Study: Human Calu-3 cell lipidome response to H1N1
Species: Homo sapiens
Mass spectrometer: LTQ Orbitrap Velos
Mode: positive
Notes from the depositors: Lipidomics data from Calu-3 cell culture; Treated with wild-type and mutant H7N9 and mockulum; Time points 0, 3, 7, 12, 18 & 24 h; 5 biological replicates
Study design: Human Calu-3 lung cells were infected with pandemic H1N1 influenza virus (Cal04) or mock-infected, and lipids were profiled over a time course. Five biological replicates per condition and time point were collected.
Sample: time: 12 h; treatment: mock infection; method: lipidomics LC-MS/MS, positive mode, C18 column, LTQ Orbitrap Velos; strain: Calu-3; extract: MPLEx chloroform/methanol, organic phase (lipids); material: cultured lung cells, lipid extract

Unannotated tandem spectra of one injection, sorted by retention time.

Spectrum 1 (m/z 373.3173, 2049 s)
    91.075	5
    96.084	7
    101.058	41
    102.062	14
    106.074	6
    111.042	100
    112.046	41
    114.842	5
    116.109	5
    129.053	77
    130.056	49
    131.057	21
    140.989	12
    152.994	11
    169.066	6
    187.093	40
    192.970	7
    196.036	9
    197.035	8
    204.148	6
    246.957	44
    284.264	20
    352.862	6
    353.022	6
    355.236	7
    355.295	8
    363.898	6
    363.953	12
    366.289	7

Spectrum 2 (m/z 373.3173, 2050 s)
    129.053	15
    130.024	7
    131.073	6
    147.071	16
    148.059	11
    149.033	9
    187.069	10
    241.102	6
    242.127	16
    243.115	24
    259.190	14
    260.166	62
    261.125	100
    261.765	4
    262.930	3
    311.301	4
    312.287	4
    313.142	7
    314.949	4
    329.002	5
    355.262	23
    356.186	10
    357.152	12

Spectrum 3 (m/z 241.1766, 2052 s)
    129.083	11
    135.129	3
    159.143	5
    167.079	5
    175.906	5
    177.149	6
    181.024	29
    183.094	5
    195.023	11
    196.252	7
    199.124	8
    205.175	9
    206.123	3
    214.096	5
    223.268	100

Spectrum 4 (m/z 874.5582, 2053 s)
    300.167	3
    464.770	3
    488.325	4
    506.473	4
    538.148	4
    586.557	6
    590.118	3
    616.999	7
    655.458	4
    686.433	3
    687.438	6
    688.702	4
    689.634	100
    690.503	9
    703.455	5
    722.370	3
    738.550	4
    754.869	9
    760.603	7
    787.444	46
    789.472	14
    812.720	4
    815.592	8
    817.453	5
    830.463	10
    834.963	6
    838.295	3
    838.968	3
    841.889	4
    856.769	59
    857.689	11

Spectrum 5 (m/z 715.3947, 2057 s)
    547.208	17
    603.270	100
    659.331	78
    715.394	61

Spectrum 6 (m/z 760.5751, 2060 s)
    183.984	100
    184.977	5
    219.096	21
    220.075	9
    281.002	9
    429.149	5
    430.203	3
    431.073	3
    503.036	5
    505.218	10
    521.403	3
    547.331	5
    575.546	9
    606.676	3
    617.446	13
    619.750	4
    659.274	4
    675.231	5
    715.483	25
    742.607	20
    743.527	49

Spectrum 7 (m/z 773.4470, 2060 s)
    184.070	100
    185.074	12
    547.207	5
    603.269	10

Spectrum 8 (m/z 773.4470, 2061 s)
    184.135	89
    185.108	18
    363.796	12
    368.436	11
    449.218	10
    450.305	23
    463.514	7
    511.386	10
    541.621	4
    555.453	13
    557.473	30
    561.390	14
    597.395	16
    623.410	9
    631.627	23
    645.285	26
    659.211	100
    661.334	7
    687.094	19
    688.236	47
    699.780	11
    710.355	16
    711.484	17
    713.658	33
    714.486	64
    715.606	32
    717.539	44
    726.659	13
    729.453	94
    755.524	19
    756.637	32

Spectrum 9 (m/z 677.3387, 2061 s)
    154.121	9
    184.070	100
    185.075	13
    256.752	9
    317.219	9
    405.197	10
    527.925	10
    626.398	11

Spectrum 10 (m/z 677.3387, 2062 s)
    183.985	58
    230.178	17
    233.178	14
    239.178	18
    240.016	26
    267.184	15
    329.322	12
    355.191	16
    364.389	17
    413.373	22
    471.213	26
    478.546	13
    489.274	28
    548.426	23
    555.941	17
    557.261	15
    575.195	20
    576.354	13
    579.742	12
    581.593	19
    589.680	13
    592.083	71
    592.701	17
    603.574	14
    606.874	19
    613.882	14
    617.235	80
    618.594	42
    619.565	35
    631.250	21
    633.034	28
    641.552	26
    659.252	100
    660.321	84
    665.966	17
    668.363	25

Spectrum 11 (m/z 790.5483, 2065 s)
    184.117	9
    403.298	3
    420.347	4
    506.343	3
    515.628	3
    525.720	3
    572.352	4
    591.452	7
    604.505	4
    605.681	100
    648.440	4
    649.533	7
    669.680	4
    692.803	3
    705.210	8
    730.425	4
    731.664	19
    734.475	5
    758.489	5
    772.386	22
    773.650	17
    781.446	4

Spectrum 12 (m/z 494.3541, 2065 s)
    155.008	4
    322.342	100
    340.352	38
    420.318	11
    476.342	13
    494.353	12

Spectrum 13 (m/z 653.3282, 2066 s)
    117.008	47
    147.018	10
    159.018	5
    165.029	4
    184.070	9
    189.028	17
    211.049	10
    215.080	4
    241.059	16
    245.090	43
    259.009	8
    267.111	5
    297.121	8
    323.172	23
    335.040	5
    353.182	64
    361.091	15
    369.177	6
    383.193	33
    391.101	54
    401.203	16
    417.153	22
    447.163	100
    653.326	55

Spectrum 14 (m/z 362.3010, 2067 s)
    91.053	40
    93.068	42
    95.084	91
    105.068	42
    107.084	74
    109.100	66
    119.084	100
    121.100	91
    131.084	30
    133.099	79
    135.115	71
    145.099	40
    147.115	59
    159.114	24
    161.130	56
    163.145	23
    175.145	47
    242.892	16
    261.236	15
    271.963	35
    321.850	29
    322.847	72
    362.306	63

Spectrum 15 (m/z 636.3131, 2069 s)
    128.952	7
    141.143	6
    152.014	5
    184.071	100
    199.783	8
    278.968	6
    302.745	6
    368.070	7
    395.212	7
    512.882	7
    538.317	8
    539.550	6
    580.080	7
    589.631	6

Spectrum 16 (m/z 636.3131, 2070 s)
    184.083	28
    266.177	5
    316.343	5
    361.362	15
    408.413	7
    413.059	6
    432.277	10
    442.104	8
    481.398	9
    498.442	7
    506.436	14
    516.528	15
    517.861	6
    531.356	6
    542.114	7
    547.193	8
    551.301	13
    557.105	9
    559.409	10
    562.607	9
    573.871	9
    576.633	38
    578.283	31
    579.520	5
    580.325	12
    584.857	12
    586.619	10
    590.305	11
    591.919	27
    600.535	19
    601.367	6
    604.551	6
    618.234	100
    619.323	81
    627.711	29
    628.429	7

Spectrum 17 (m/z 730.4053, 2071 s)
    184.069	5
    392.316	6
    539.558	3
    589.432	8
    618.351	7
    645.564	4
    657.428	14
    658.424	10
    669.970	3
    670.574	6
    672.819	4
    674.457	100
    694.166	3
    695.305	5
    711.832	9
    712.774	16
    713.605	11

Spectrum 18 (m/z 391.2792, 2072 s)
    71.098	7
    113.122	30
    148.966	88
    166.995	16
    260.175	3
    261.089	30
    279.088	100

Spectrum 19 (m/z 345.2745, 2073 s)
    121.119	4
    135.035	7
    147.156	6
    149.178	9
    161.121	11
    163.142	8
    175.148	17
    177.176	9
    189.185	19
    199.158	5
    201.164	5
    203.130	34
    209.169	4
    211.195	5
    213.134	4
    215.116	11
    217.160	15
    221.134	10
    223.184	7
    229.217	11
    235.165	13
    243.195	7
    249.154	26
    257.197	6
    261.157	14
    263.229	20
    267.219	6
    271.199	8
    275.243	9
    285.194	25
    289.278	8
    295.218	28
    303.344	9
    313.270	100
    327.255	9
    328.271	8

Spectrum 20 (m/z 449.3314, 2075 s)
    136.011	3
    192.937	8
    231.118	4
    242.922	6
    291.264	10
    303.304	8
    337.123	8
    350.380	6
    363.290	3
    364.074	5
    365.098	3
    369.272	13
    371.939	6
    386.927	3
    389.236	27
    391.074	6
    392.184	20
    393.184	100
    398.176	6
    403.473	8
    404.215	3
    406.415	3
    408.200	14
    411.083	5
    413.496	8
    414.146	7
    417.263	4
    421.405	17
    431.276	99
    432.161	22
    433.167	4
    434.263	3
    438.441	4
    439.768	6
    440.652	9

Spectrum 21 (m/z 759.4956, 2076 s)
    177.063	5
    184.007	17
    203.028	8
    219.126	100
    281.144	7
    503.120	7
    504.204	9
    518.274	4
    520.640	4
    521.492	8
    574.290	5
    675.129	5
    686.332	11
    700.397	4
    728.677	3
    740.833	4
    741.714	25
    742.520	57

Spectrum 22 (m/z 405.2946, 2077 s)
    149.021	100
    229.921	6
    365.896	9

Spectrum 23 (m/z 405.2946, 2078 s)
    99.121	4
    113.083	49
    127.090	99
    141.125	4
    149.055	11
    166.988	4
    233.014	5
    235.065	3
    247.200	6
    251.106	5
    261.109	100
    261.848	10
    265.128	9
    275.118	80
    279.097	83
    289.097	7
    293.127	47
    303.091	5
    307.107	4
    310.846	3
    316.367	4
    319.914	4
    329.220	5
    343.195	3
    345.034	24
    345.951	4
    347.022	7
    349.334	5
    361.027	3
    364.206	4
    369.271	7
    370.063	3
    377.738	6
    387.342	74
    388.274	11

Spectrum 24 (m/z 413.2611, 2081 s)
    255.095	13
    256.207	3
    269.204	5
    272.209	21
    273.166	7
    301.092	19
    312.230	99
    313.237	39
    356.409	8
    357.379	3
    395.149	8
    413.262	100

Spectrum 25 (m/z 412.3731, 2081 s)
    255.228	5
    272.254	8
    312.285	33
    356.311	2
    412.373	100

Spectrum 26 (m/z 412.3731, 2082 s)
    255.207	12
    272.214	16
    301.234	6
    312.296	100
    356.351	7
    395.284	5
    412.374	37

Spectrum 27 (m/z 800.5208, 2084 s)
    184.044	81
    285.336	22
    287.112	27
    327.404	25
    463.272	21
    529.572	18
    538.531	23
    549.357	23
    556.365	23
    591.717	19
    593.758	40
    606.521	29
    615.531	45
    631.791	23
    641.750	56
    659.671	100
    660.439	22
    661.303	20
    669.049	20
    676.727	28
    681.557	19
    702.623	20
    706.490	23
    713.464	47
    715.745	78
    716.360	39
    740.443	40
    741.798	68
    742.570	51
    756.384	24
    764.344	56
    765.649	22
    767.545	30
    768.535	48
    782.666	70
    791.509	33

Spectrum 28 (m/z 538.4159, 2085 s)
    269.073	9
    270.200	7
    281.063	4
    283.076	13
    417.176	3
    477.310	9
    479.284	4
    480.268	9
    495.236	4
    503.469	4
    505.083	36
    506.206	6
    520.322	56
    521.195	100
    522.113	12

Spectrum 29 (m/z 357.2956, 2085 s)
    115.037	27
    227.921	6
    267.964	39
    287.003	13
    298.843	5
    316.854	100
    317.857	4
    326.849	24

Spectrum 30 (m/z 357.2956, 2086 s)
    113.068	8
    114.997	20
    133.046	12
    227.196	13
    245.115	100
    265.218	3
    268.992	7
    283.270	5
    297.236	3
    311.372	4
    314.096	3
    321.353	4
    339.262	20
    340.230	12
    348.805	5

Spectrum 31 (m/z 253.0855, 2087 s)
    95.084	9
    98.983	5
    108.925	64
    109.100	9
    116.966	44
    121.099	5
    123.115	9
    126.935	10
    132.961	24
    133.098	4
    137.130	4
    139.110	4
    147.114	4
    150.953	17
    150.970	5
    151.110	4
    151.146	4
    168.981	100
    189.162	4
    193.000	13
    195.033	34
    196.166	6
    197.115	5
    211.028	10
    211.104	3
    217.193	4
    227.923	4
    229.920	68
    235.163	5
    235.200	5
    239.915	17

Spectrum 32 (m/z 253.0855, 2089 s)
    123.115	6
    151.157	4
    165.209	4
    168.999	5
    192.908	30
    194.962	100
    197.148	6
    207.119	13
    209.191	3
    210.971	70
    217.151	13
    235.120	86
    236.148	4

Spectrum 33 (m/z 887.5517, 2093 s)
    245.095	8
    283.019	9
    468.356	9
    525.363	10
    535.899	11
    565.541	10
    613.706	8
    626.780	22
    627.681	100
    645.649	12
    669.357	12
    703.008	8
    725.771	16
    729.217	10
    732.441	11
    759.575	8
    766.495	8
    768.158	9
    772.703	14
    783.623	12
    785.286	11
    802.714	21
    807.548	11
    808.593	18
    827.452	16
    829.523	14
    831.615	96
    832.405	8
    843.514	18
    851.432	14
    857.137	18
    864.981	14
    869.207	21
    870.061	29
    873.148	9
    879.176	14

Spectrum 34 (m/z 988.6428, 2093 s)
    101.058	20
    111.042	64
    129.053	23
    146.036	4
    183.099	23
    201.109	95
    255.155	14
    273.166	5
    313.233	100
    383.203	5
    401.210	60
    616.026	3
    661.196	3
    772.191	3
    796.031	3

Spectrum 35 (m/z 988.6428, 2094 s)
    313.223	33
    401.256	14
    441.347	3
    513.396	82
    529.408	4
    601.370	13
    640.771	7
    704.006	3
    713.495	100
    725.507	3
    729.525	10
    840.690	6
    841.525	15
    842.432	3
    843.318	6
    898.829	4
    903.277	9
    930.013	3
    930.664	4
    943.897	5
    969.860	9
    970.726	11
    971.686	18
    979.706	6

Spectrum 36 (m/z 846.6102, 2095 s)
    457.227	4
    504.332	3
    539.110	5
    559.419	5
    620.785	4
    646.270	5
    648.445	4
    659.792	4
    661.668	100
    663.523	3
    674.679	4
    713.280	5
    721.585	3
    726.587	5
    733.595	3
    761.547	7
    768.594	5
    785.047	5
    786.487	5
    787.562	21
    790.431	6
    802.497	4
    803.306	4
    810.648	13
    816.523	4
    828.590	60
    829.538	12
    832.817	6

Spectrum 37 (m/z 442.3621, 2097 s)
    180.081	5
    234.181	5
    238.298	7
    241.077	6
    242.254	9
    270.323	6
    283.166	9
    284.292	20
    285.223	5
    295.988	4
    299.359	7
    301.207	8
    302.307	11
    313.317	13
    319.906	6
    331.317	9
    351.397	7
    354.166	10
    357.070	39
    358.071	11
    364.244	6
    369.233	29
    379.206	10
    381.143	7
    382.211	36
    383.297	10
    384.300	4
    389.418	5
    396.443	8
    397.362	6
    401.180	7
    406.911	7
    422.268	14
    424.259	40
    425.360	100
    434.162	9

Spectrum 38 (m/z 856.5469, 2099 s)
    184.162	25
    355.294	5
    384.418	7
    419.267	4
    438.663	3
    572.395	4
    575.556	4
    600.137	5
    636.622	5
    638.327	11
    756.562	7
    758.528	4
    769.407	100
    770.393	14
    771.581	23
    796.236	13
    804.460	5
    812.373	4
    813.487	4
    820.643	8
    838.521	21
    839.565	17

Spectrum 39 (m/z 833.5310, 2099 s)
    107.048	65
    147.078	3
    163.109	100
    184.070	15
    213.087	16
    219.171	76
    380.176	10
    397.202	7
    486.215	25
    498.216	25
    546.248	8
    592.256	20
    746.470	10

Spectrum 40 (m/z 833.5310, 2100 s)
    486.313	3
    591.290	3
    592.293	100
    647.790	14
    648.436	86
    703.841	10
    704.496	36
    746.499	8
    815.526	4
